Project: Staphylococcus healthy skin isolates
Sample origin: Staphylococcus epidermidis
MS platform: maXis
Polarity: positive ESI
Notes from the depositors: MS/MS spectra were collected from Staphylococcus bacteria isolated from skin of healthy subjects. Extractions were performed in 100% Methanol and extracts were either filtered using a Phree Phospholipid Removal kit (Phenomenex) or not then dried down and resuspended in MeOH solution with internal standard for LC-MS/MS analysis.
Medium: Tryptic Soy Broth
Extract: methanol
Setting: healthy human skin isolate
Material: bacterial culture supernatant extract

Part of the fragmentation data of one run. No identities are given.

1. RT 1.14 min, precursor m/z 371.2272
# mz	Rel. Int.
86.0977	4
86.1232	4
102.0532	4
129.1037	5
142.0518	4
147.1086	5
167.1132	4
171.1075	6
181.1350	4
183.1482	7
188.0689	4
189.0771	4
189.1198	7
197.1257	9
205.1003	7
222.1035	4
225.1130	4
228.1542	4
230.1157	4
238.0953	4
240.1212	4
240.1863	3
242.1666	3
252.1715	4
258.1429	3
259.1549	4
268.1631	7
371.2242	100

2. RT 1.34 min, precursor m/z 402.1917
# mz	Rel. Int.
102.0491	23
148.0613	67
150.0574	16
173.0933	24
188.0715	31
201.0872	21
201.1236	14
203.1014	33
217.0806	22
230.1114	23
230.1411	19
232.1289	16
235.0775	21
235.0937	22
236.0983	14
240.1333	30
245.0540	16
270.1812	24
271.1827	13
284.1645	14
286.1392	22
314.1352	26
332.1435	100
333.1441	14
373.1608	17
374.1461	15
393.1938	16
400.2413	68

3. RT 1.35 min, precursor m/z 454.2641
# mz	Rel. Int.
180.0711	17
183.1149	8
185.1649	13
211.0813	8
211.1012	16
215.1380	77
216.1369	9
225.0995	7
227.1056	11
228.1308	23
229.1189	25
229.1542	15
240.1303	16
244.1285	100
245.1298	16
251.1032	9
253.1127	5
255.1517	8
266.1278	5
283.0710	5
287.1300	5
323.1479	7
337.1872	7
342.1785	5
366.1801	6
436.2283	12
452.2383	6
454.2658	83

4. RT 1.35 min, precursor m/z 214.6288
# mz	Rel. Int.
88.0414	20
97.0614	31
102.0525	19
110.0724	18
115.0886	24
125.1296	20
130.0459	100
138.0625	20
147.0801	20
158.1403	24
168.1043	49
168.1356	22
172.9355	8
177.1024	24
183.9796	5
185.1288	38
186.0865	16
187.1198	19
195.0974	22
204.1296	21
211.1358	18
213.1272	20

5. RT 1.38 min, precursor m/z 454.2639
# mz	Rel. Int.
110.0691	10
147.0763	15
156.0742	8
180.0795	10
183.1134	18
201.1237	10
211.1038	11
215.1392	43
227.1008	12
228.1308	12
229.1193	41
229.1529	20
230.0884	7
235.1012	6
240.1367	8
244.1281	100
245.1338	11
303.0902	7
305.1367	7
307.1071	10
307.1354	12
323.1243	6
340.1972	11
372.2223	6
408.2391	7
436.2465	10
437.2196	6
454.2616	53

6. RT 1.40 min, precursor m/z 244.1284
# mz	Rel. Int.
84.0780	22
86.0913	23
87.0479	18
98.0623	11
116.0681	13
120.0626	11
121.0529	14
123.0915	13
129.1048	15
130.0889	19
134.0643	11
146.0626	24
147.1156	18
148.0590	10
161.1087	15
171.0642	15
172.0994	11
176.0746	11
180.0514	11
183.1142	23
185.1634	17
217.1266	12
221.1413	11
226.1593	10
227.1055	12
228.1385	13
229.1236	13
244.1311	100

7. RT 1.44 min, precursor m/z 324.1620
# mz	Rel. Int.
86.0913	14
103.0207	19
110.0727	18
116.0737	12
120.0825	27
123.0824	12
167.1244	12
171.0765	12
177.0865	13
178.1308	14
183.1466	24
187.1092	21
195.0792	22
200.1426	13
201.0591	12
205.1030	14
212.1046	12
213.0833	22
229.1580	81
238.1144	12
255.1084	46
271.1464	22
272.1357	100
273.1407	28
277.1358	12
301.1571	24
315.1582	21
322.1323	15

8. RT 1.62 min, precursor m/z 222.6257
# mz	Rel. Int.
84.0441	31
86.1013	6
88.0408	7
102.0521	5
115.0904	20
124.0355	6
130.0489	100
144.0615	8
147.0797	15
148.0642	6
166.1227	12
167.0747	8
173.1279	69
174.1322	10
183.1404	6
183.1590	9
184.1546	9
188.1397	6
194.1101	9
199.1091	20
200.1008	15
200.1236	7
201.1017	7
201.1249	17
202.1101	6
211.1454	6
214.1138	13
217.0280	8

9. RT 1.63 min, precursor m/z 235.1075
# mz	Rel. Int.
87.0570	11
102.0560	13
110.0650	26
112.0911	11
115.0696	14
118.0435	10
120.0762	21
130.0521	12
130.0679	15
145.0498	23
157.0782	10
162.0937	12
163.0872	11
166.0523	20
169.1449	10
178.0712	11
188.1092	10
189.0959	10
195.1170	11
199.1762	12
207.1080	27
216.1012	17
219.1338	12
222.0301	12
227.1515	11
227.1781	13
228.1031	10
235.1042	100

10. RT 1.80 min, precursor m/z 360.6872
# mz	Rel. Int.
110.0715	56
116.0425	8
116.0711	100
129.1001	17
175.1160	8
176.1131	11
181.0569	8
197.1205	8
199.1824	39
203.1045	8
207.1463	12
222.1299	8
226.1159	12
227.1152	8
227.1753	71
228.1771	10
235.1150	9
244.1254	27
247.1259	28
253.1295	9
260.1940	10
262.0966	8
303.1501	8
337.1411	11
344.2124	8
351.2485	8
358.1805	8
360.6876	62

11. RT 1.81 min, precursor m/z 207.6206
# mz	Rel. Int.
84.0464	21
85.0446	8
98.0435	7
102.0502	6
115.0604	9
115.0870	52
121.0899	6
127.0948	9
129.0808	5
130.0495	100
131.0542	7
143.1170	15
144.9826	5
147.0581	10
148.0829	5
156.0997	7
166.1171	5
171.1533	6
178.0355	4
178.0501	6
181.0957	5
183.1563	8
185.0921	12
185.1137	9
198.1322	5
199.1064	6
206.0558	13
206.0984	14

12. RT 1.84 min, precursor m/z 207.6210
# mz	Rel. Int.
84.0430	53
86.1007	26
97.0944	24
101.0484	17
101.0667	64
102.0520	21
115.0832	49
130.0198	18
130.0485	99
131.0477	24
143.1173	100
156.1014	26
163.1207	23
166.1166	26
171.1169	31
178.1042	26
181.0995	36
189.0771	28
190.0818	29
206.0318	15
206.0430	20
206.0896	60

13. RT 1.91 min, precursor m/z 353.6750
# mz	Rel. Int.
104.0534	30
106.0509	15
120.0810	16
127.0862	72
129.0988	19
147.1129	43
157.1181	15
166.0895	14
173.1198	17
175.0880	94
175.1167	16
176.0908	21
187.0736	16
199.0789	16
203.0822	75
217.0999	15
226.1567	17
227.0651	16
235.1124	13
237.1238	15
244.1604	24
245.0851	18
260.1940	100
262.1433	14
263.0944	24
335.1542	26
352.1490	24
353.6787	31

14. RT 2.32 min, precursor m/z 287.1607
# mz	Rel. Int.
84.0450	2
106.0511	1
110.0693	1
112.0870	7
116.0705	100
117.0753	5
120.0804	8
129.0990	1
140.0816	2
155.0833	1
156.0840	1
156.1003	2
157.1054	3
166.0855	1
169.1081	11
172.0995	1
174.0860	1
181.1371	1
186.1337	10
197.1026	9
213.1597	2
214.1289	38
215.1307	4
217.1353	2
237.1373	1
245.1270	2
257.1187	1
263.1302	1

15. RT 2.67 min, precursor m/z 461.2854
# mz	Rel. Int.
106.0527	3
110.0712	20
178.1324	7
183.1476	7
186.1248	3
203.0996	3
205.1041	3
211.1432	5
215.1377	6
217.1354	7
219.1326	3
223.1545	46
224.1570	3
229.1541	51
230.1567	9
243.1270	3
244.1288	4
251.1478	60
252.1543	6
263.1414	4
265.1569	4
330.1945	3
348.2032	3
358.2122	3
360.2000	2
433.2921	5
459.2607	7
461.2856	100

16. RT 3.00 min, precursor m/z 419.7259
# mz	Rel. Int.
86.0941	3
116.0691	4
133.0640	4
148.0624	4
155.0828	5
183.1478	8
185.1615	3
209.0675	3
213.0864	10
217.1331	12
218.1293	3
229.1186	3
229.1508	3
230.1123	100
231.1125	12
240.1766	4
244.1673	3
245.1237	7
252.1416	8
257.1443	3
337.2200	12
338.2150	3
365.2144	12
366.2066	5
366.2253	4
392.2151	3
399.2029	6
415.2220	3

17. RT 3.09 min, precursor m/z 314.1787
# mz	Rel. Int.
86.0971	29
87.1010	4
120.0799	4
121.0828	5
127.0902	5
143.1210	7
155.0793	5
171.1115	4
172.1183	8
173.1252	4
176.1214	4
183.0614	5
183.1510	8
199.1804	5
217.1307	100
218.1349	40
229.1545	23
235.1109	4
245.0765	6
245.1298	100
246.1288	25
248.1356	5
252.1308	8
278.1273	5
286.1801	6
291.1738	7
302.1540	20
307.1567	5

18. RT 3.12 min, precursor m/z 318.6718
# mz	Rel. Int.
86.0830	9
102.0588	11
115.0796	12
116.0715	100
118.0912	14
120.0811	18
121.0596	7
130.0318	9
130.0477	7
136.0494	8
136.0761	12
143.1220	11
165.1241	8
178.0495	8
197.0697	7
205.1468	8
205.1703	11
233.1328	41
233.1663	14
234.0389	9
247.1477	11
261.1307	28
261.1534	40
262.1658	13
285.1597	9
297.2144	8
300.1453	10
307.1657	8

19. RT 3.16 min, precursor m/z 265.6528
# mz	Rel. Int.
86.0975	100
87.0959	6
115.0891	14
120.0616	7
120.0810	35
127.0875	39
132.1030	28
137.0679	6
155.0817	54
172.1117	7
175.0963	7
183.1525	24
184.1455	15
186.1021	14
217.1326	21
218.1380	6
228.1047	6
229.1320	13
229.1556	36
230.1717	7
245.1305	18
246.0964	6
252.1344	9
253.1376	9
256.0649	6
256.0963	6
256.1461	26
261.1589	11

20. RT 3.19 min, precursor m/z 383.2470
# mz	Rel. Int.
86.0969	6
101.0712	1
130.0510	3
147.0758	13
169.1337	10
183.1522	4
184.1574	1
185.1653	31
186.1655	3
197.1264	6
211.1419	7
213.1602	37
214.1620	6
215.1361	2
226.1189	3
227.1026	11
229.1527	3
244.0670	2
244.1286	100
245.1332	14
246.1330	1
308.2301	2
310.2151	13
311.2133	2
326.2443	10
327.2447	2
338.2049	5
339.2137	2

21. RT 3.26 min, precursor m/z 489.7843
# mz	Rel. Int.
86.0939	4
116.0701	39
134.0740	5
171.1464	9
173.1274	26
183.1487	6
195.1134	5
199.1409	11
201.1211	12
203.1009	49
213.1247	4
217.1268	5
226.1187	15
227.1025	4
227.1194	4
229.1539	67
230.1584	9
235.1048	4
245.1291	7
247.1527	8
326.2052	100
327.2090	15
340.1612	25
341.1558	7
425.2462	5
453.2439	11
455.2567	6
472.2910	5

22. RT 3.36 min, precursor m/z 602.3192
# mz	Rel. Int.
116.0687	14
183.1484	29
197.1297	10
199.1056	12
211.1401	20
212.1025	10
215.1388	12
226.1192	9
227.0995	10
229.1548	100
230.1151	19
230.1586	12
235.1451	17
244.1273	10
245.1251	19
263.1376	14
274.1395	10
331.1609	25
332.1454	21
337.2232	14
342.2371	65
343.2354	10
360.1907	9
365.2215	9
372.1870	11
599.3367	19
600.3398	57
602.3189	43

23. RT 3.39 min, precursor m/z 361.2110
# mz	Rel. Int.
116.0702	1
133.0601	1
183.1535	1
202.1213	100
203.1243	13
228.0770	1
229.1555	6
250.1191	1
285.1823	1
287.1498	1
326.1594	1
326.2038	4
361.2106	69

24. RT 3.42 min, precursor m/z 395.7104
# mz	Rel. Int.
86.0973	7
110.0728	9
116.0727	16
120.0809	8
132.0702	6
132.1024	6
137.0770	6
166.0752	7
178.1353	6
199.1445	6
203.1152	6
217.1342	9
229.1535	100
230.1615	10
231.1616	7
237.1293	17
243.1352	6
245.1340	7
252.1378	9
261.1203	10
278.1304	6
290.1455	6
308.1917	7
350.1735	6
350.2170	17
351.2433	8
376.1964	9
394.1585	8

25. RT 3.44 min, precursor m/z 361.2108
# mz	Rel. Int.
86.0954	1
116.0734	2
130.0880	2
141.1471	1
144.0430	2
171.0527	2
173.1365	2
183.1366	1
185.0930	1
191.0717	2
197.1264	1
199.1785	1
201.9649	1
202.1219	100
203.1236	15
204.1312	1
229.0615	2
229.1517	5
233.1013	3
238.1015	1
253.1074	3
264.1064	2
312.1472	1
314.3533	2
326.2041	6
330.8771	1
341.2450	1
361.2105	66

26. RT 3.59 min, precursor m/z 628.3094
# mz	Rel. Int.
104.0530	13
116.0731	32
167.1066	10
183.1456	30
211.1407	40
215.1358	17
217.1347	16
229.1527	73
230.1135	20
231.1232	69
244.1237	16
245.1308	23
251.1457	11
252.1395	10
259.1152	31
275.1074	18
286.1834	10
301.1233	11
326.2073	100
327.2125	14
344.1705	11
356.1718	15
402.1584	13
441.2615	12
469.2459	24
470.2542	16
513.2474	10
584.3217	13

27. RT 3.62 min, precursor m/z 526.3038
# mz	Rel. Int.
116.0721	18
158.0854	12
171.0904	24
183.1546	7
186.1299	8
201.1241	9
202.0801	6
214.1255	7
215.1367	36
227.1504	21
229.1557	50
230.1094	6
231.1458	8
236.1460	7
244.1297	13
245.1305	7
268.1430	13
284.1766	14
296.1471	6
302.1503	7
312.1761	19
326.2124	7
395.2282	12
397.2828	7
409.2884	7
413.2192	20
425.2011	11
526.3026	100

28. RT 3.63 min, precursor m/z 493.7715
# mz	Rel. Int.
116.0700	100
118.0727	8
148.0618	7
158.0972	7
167.0810	7
183.1471	15
184.0709	10
211.1460	11
217.1290	15
218.1456	9
229.1522	28
230.1562	12
233.1180	7
235.1500	11
240.1571	8
244.1295	8
245.1254	14
252.1380	12
257.1330	7
263.1446	42
323.1548	8
337.2229	16
365.2195	19
379.7125	9
399.2001	9
400.1944	7
464.3137	8
491.2871	9

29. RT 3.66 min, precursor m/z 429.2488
# mz	Rel. Int.
116.0737	58
148.0603	66
155.0771	28
169.1334	29
174.0618	29
181.0956	26
187.1101	35
190.1005	27
204.1322	32
211.1595	27
215.1344	52
229.1558	84
230.1598	46
251.1486	45
296.1041	49
298.1762	64
299.1736	40
310.1429	27
312.1864	37
316.1492	34
316.1684	48
324.0940	100
328.1889	27
339.1887	26
402.2114	44
411.1824	40
419.2311	27
429.2527	70

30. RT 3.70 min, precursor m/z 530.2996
# mz	Rel. Int.
86.0928	7
116.0714	8
120.0824	11
155.0754	15
169.1309	13
178.0510	6
183.1509	7
185.1569	8
213.1195	9
215.1392	31
216.1408	8
226.1171	10
229.1541	100
230.1595	19
244.1312	23
252.1409	8
255.1065	6
272.1643	8
282.1400	7
284.1313	7
302.1504	11
311.1672	7
325.1906	15
339.1946	7
348.1814	6
389.2111	6
409.2803	7
530.3036	41

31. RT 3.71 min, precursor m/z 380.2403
# mz	Rel. Int.
116.0710	100
118.0600	36
118.0814	27
169.1371	59
173.0890	20
180.1117	38
181.0785	26
204.1008	19
204.1201	19
207.1015	20
209.0538	24
211.1393	20
212.1475	27
217.1333	24
221.0446	19
225.8789	21
229.1509	50
242.0813	22
247.1491	25
254.2016	19
268.1446	21
268.1682	28
275.1493	21
277.0744	21
286.1523	19
293.1485	25
335.1597	27
377.2140	19

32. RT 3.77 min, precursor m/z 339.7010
# mz	Rel. Int.
107.0658	15
116.0504	23
116.0710	100
117.0712	11
172.0813	9
182.0995	9
183.1840	5
185.1105	40
188.1414	4
195.0829	14
197.1186	6
212.1184	33
213.1254	26
213.1581	8
220.1130	7
222.0727	9
223.0764	5
242.0939	10
244.1233	7
257.1486	7
280.1856	8
281.1832	9
296.1176	6
308.1670	7
320.1763	6
325.1380	7
325.1982	52
326.2092	13

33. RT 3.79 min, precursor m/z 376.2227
# mz	Rel. Int.
116.0727	40
166.0873	18
167.0790	16
167.1237	20
174.1273	100
183.1454	16
185.0536	16
192.0999	18
194.0700	33
207.0569	25
211.0536	18
219.0894	23
223.1826	29
227.1247	16
228.0351	17
229.1500	19
231.1502	36
235.1754	21
244.1651	22
245.1156	28
259.1457	44
263.1369	97
264.1454	28
266.1381	21
331.0974	16
356.1238	18
357.2062	18
374.1692	18

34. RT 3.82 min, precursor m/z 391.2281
# mz	Rel. Int.
110.0697	22
132.1020	20
146.1011	20
149.0221	24
173.1034	27
173.8260	21
184.0951	41
188.1481	47
190.1301	28
212.1123	19
214.1296	24
218.1513	20
222.0487	19
224.0757	23
227.1257	23
245.1622	19
259.2001	23
261.1417	43
261.1636	100
273.1635	39
277.1524	21
285.0403	22
316.1812	22
327.1250	19
344.1834	42
373.1561	38
373.2120	57
389.2308	19

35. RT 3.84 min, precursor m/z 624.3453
# mz	Rel. Int.
116.0719	4
183.1474	3
211.1385	2
212.0975	3
217.1323	4
229.1548	100
230.1133	7
230.1577	14
236.1100	3
244.1275	5
245.1175	3
250.1232	2
263.1329	3
268.1328	75
269.1358	12
326.2088	3
367.2024	14
377.1812	4
378.1684	3
395.1960	32
396.1958	8
413.9897	2
455.9912	3
475.9938	2
477.9976	2
540.0070	5
622.0304	63
624.3503	6

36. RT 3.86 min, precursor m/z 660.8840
# mz	Rel. Int.
169.1361	16
197.1293	29
217.1300	17
227.0963	16
227.1179	21
229.1051	13
229.1540	64
230.1162	37
233.1270	18
245.1138	42
247.1306	18
259.1732	23
261.1320	21
279.1356	20
283.1184	12
287.1754	18
289.1317	14
289.1781	13
296.1953	23
342.1813	19
344.1817	100
376.1926	25
383.2284	13
395.2617	39
396.2655	18
455.2607	12
583.3295	14
659.3260	22

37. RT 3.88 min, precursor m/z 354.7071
# mz	Rel. Int.
86.0860	5
86.1004	6
116.0716	90
118.0740	11
132.0989	7
148.0706	5
183.1404	4
226.0944	5
226.1351	4
227.0825	8
229.1389	6
234.1265	5
239.1571	5
242.1294	100
243.0921	5
243.1325	30
243.1721	5
245.1286	4
247.1110	5
255.0701	9
269.1389	8
270.1355	7
286.1612	4
292.1843	4
293.1105	6
296.2299	4
310.0681	4
353.0858	5

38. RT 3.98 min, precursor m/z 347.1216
# mz	Rel. Int.
102.0565	1
120.0605	2
120.0814	2
126.0602	1
156.1377	2
166.0857	1
181.0744	2
183.0942	1
204.1320	1
213.0457	4
214.0562	36
215.0623	9
216.0417	2
226.1427	2
227.0618	4
229.0640	2
229.1691	1
242.1569	3
245.1282	2
251.1300	1
317.1875	1
318.1844	2
320.2049	1
327.1896	3
328.1934	2
331.1931	2
345.1799	3
347.1208	100

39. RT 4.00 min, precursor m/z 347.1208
# mz	Rel. Int.
120.0869	3
132.0893	3
155.0505	3
167.0647	3
171.0910	4
173.0330	4
178.1349	3
181.0680	6
197.1217	3
214.0088	3
214.0565	27
215.0547	6
223.1482	3
227.0610	4
228.0618	3
230.0741	4
237.1264	3
242.1503	3
256.0871	3
257.0651	3
298.1057	4
310.1105	3
315.0801	3
317.1808	3
323.1331	3
332.2018	3
345.1832	4
347.1198	100

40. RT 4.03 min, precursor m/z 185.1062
# mz	Rel. Int.
163.1223	7
167.0620	9
167.1501	11
185.1091	100

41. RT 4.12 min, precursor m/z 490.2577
# mz	Rel. Int.
116.0724	37
118.0851	8
137.0865	11
183.1505	7
184.1484	8
187.1057	8
198.1041	7
204.1355	7
211.0525	9
213.1380	9
220.1526	7
225.1490	7
228.0820	7
229.1052	9
229.1530	100
230.1598	19
233.1001	9
242.1191	7
252.0689	7
262.1176	7
269.0862	8
282.0770	7
300.1046	9
309.1877	7
310.1287	6
353.1558	12
409.2763	7
488.2657	11

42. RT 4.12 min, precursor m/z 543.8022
# mz	Rel. Int.
116.0707	100
117.0754	10
120.0566	7
147.0801	6
149.0612	7
183.1520	8
197.1286	6
223.1506	6
229.1563	34
230.1555	18
233.1366	19
240.1246	9
245.1117	7
255.0995	6
261.1362	10
263.0850	6
289.1353	7
298.1687	5
324.1772	7
326.1941	8
337.1662	8
376.1968	6
384.2263	6
392.1747	10
474.2794	6
520.2944	6
524.2395	6
530.3029	5

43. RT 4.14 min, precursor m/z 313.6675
# mz	Rel. Int.
80.9075	4
84.0675	3
86.1006	2
95.0816	3
116.0699	62
117.0697	6
129.1056	2
156.0851	3
160.0516	6
178.0670	4
179.0664	3
183.1221	3
183.1467	3
188.0459	5
200.1603	3
201.0147	3
205.0761	3
206.0550	27
207.0576	3
211.1497	6
231.0913	4
273.0567	3
273.1332	100
274.1344	8
301.1274	49
302.1331	10
303.1298	7
313.6690	2

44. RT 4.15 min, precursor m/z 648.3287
# mz	Rel. Int.
106.0417	25
173.1330	33
200.1511	26
227.1067	41
229.1140	28
229.1526	82
230.1180	27
242.1123	29
244.1302	100
245.0877	31
245.1282	31
266.1858	25
271.1823	35
295.1161	63
296.1130	27
326.2019	36
341.1242	30
348.1813	29
349.1927	33
386.1919	27
433.1632	26
459.7663	26
463.2524	27
505.2198	31
505.2627	33
551.2637	48
552.2724	35
646.3334	27

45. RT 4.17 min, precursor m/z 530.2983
# mz	Rel. Int.
106.0503	16
116.0693	26
155.0828	22
183.1477	37
197.1093	17
199.0655	21
203.1295	15
217.1348	22
229.1565	100
230.1127	19
234.0753	14
245.1453	15
260.1446	14
302.0984	15
302.1374	17
312.1617	16
353.1947	17
362.2035	17
368.0944	15
374.1591	15
380.1562	27
389.1365	16
396.2119	16
397.2423	18
417.6659	16
437.1559	15
467.1803	16
530.3036	70

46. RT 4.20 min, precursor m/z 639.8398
# mz	Rel. Int.
159.0855	19
202.0528	18
204.1338	100
207.1001	15
213.1245	20
217.1226	19
227.1040	27
229.1244	30
229.1534	70
230.1509	49
241.1634	15
245.1206	15
258.0853	19
284.1188	16
303.2039	34
304.2009	22
321.0327	20
331.1992	43
332.2025	24
337.2251	23
344.1872	70
392.1894	16
396.1706	16
623.1187	17
625.3868	18
628.8575	16
637.3611	20
638.2539	19

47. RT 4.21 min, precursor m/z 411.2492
# mz	Rel. Int.
102.0306	2
124.0380	2
167.1534	2
183.1492	3
198.1336	2
213.1168	2
215.1308	2
225.1035	3
229.0959	2
229.1529	100
230.1318	5
230.1570	15
242.1277	65
243.1333	15
244.1352	3
270.1412	2
292.1856	3
297.1761	2
324.2367	2
345.6995	2
346.2046	2
355.2128	12
356.2180	5
368.2149	2
383.2060	27
384.2001	7
402.2449	2
411.2534	3

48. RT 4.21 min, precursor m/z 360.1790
# mz	Rel. Int.
124.1411	17
156.0836	45
167.0640	34
184.0667	34
197.0737	57
198.0835	61
214.0862	74
226.1186	35
230.0501	45
236.1356	29
251.1553	24
254.1557	49
256.1248	37
263.1330	22
269.2070	31
270.1483	100
271.1563	61
272.1743	35
278.1472	34
282.0955	47
282.1495	56
298.1456	44
300.1566	80
301.0606	39
301.1732	41
314.1782	39
341.2490	44
353.7472	40

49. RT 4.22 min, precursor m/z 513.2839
# mz	Rel. Int.
116.0631	19
148.0594	19
160.1306	25
167.1177	23
171.1311	19
171.1517	22
172.1104	21
181.0937	23
183.1492	45
199.1398	42
215.1414	80
226.1271	20
229.1494	73
235.1486	25
244.1253	30
245.1129	100
246.1086	31
250.1115	23
283.1135	27
302.1553	23
312.2495	21
342.1818	31
359.2115	21
456.2049	20
457.7283	28
486.2657	20
497.1372	19
508.2757	19

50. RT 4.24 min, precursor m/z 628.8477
# mz	Rel. Int.
116.0704	57
173.1321	36
183.1480	64
211.1373	30
213.0857	27
215.1364	37
227.1069	35
229.1177	28
229.1538	89
230.1168	66
244.1249	48
245.1151	29
263.1085	29
273.1270	28
299.1599	27
310.1561	30
326.2151	100
327.2062	33
344.1428	27
344.1799	84
374.2075	25
389.1983	25
439.2376	28
455.1968	33
473.2917	26
583.3331	34
627.2738	29
627.3243	25

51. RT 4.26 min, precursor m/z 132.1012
# mz	Rel. Int.
86.0948	41
132.1028	100
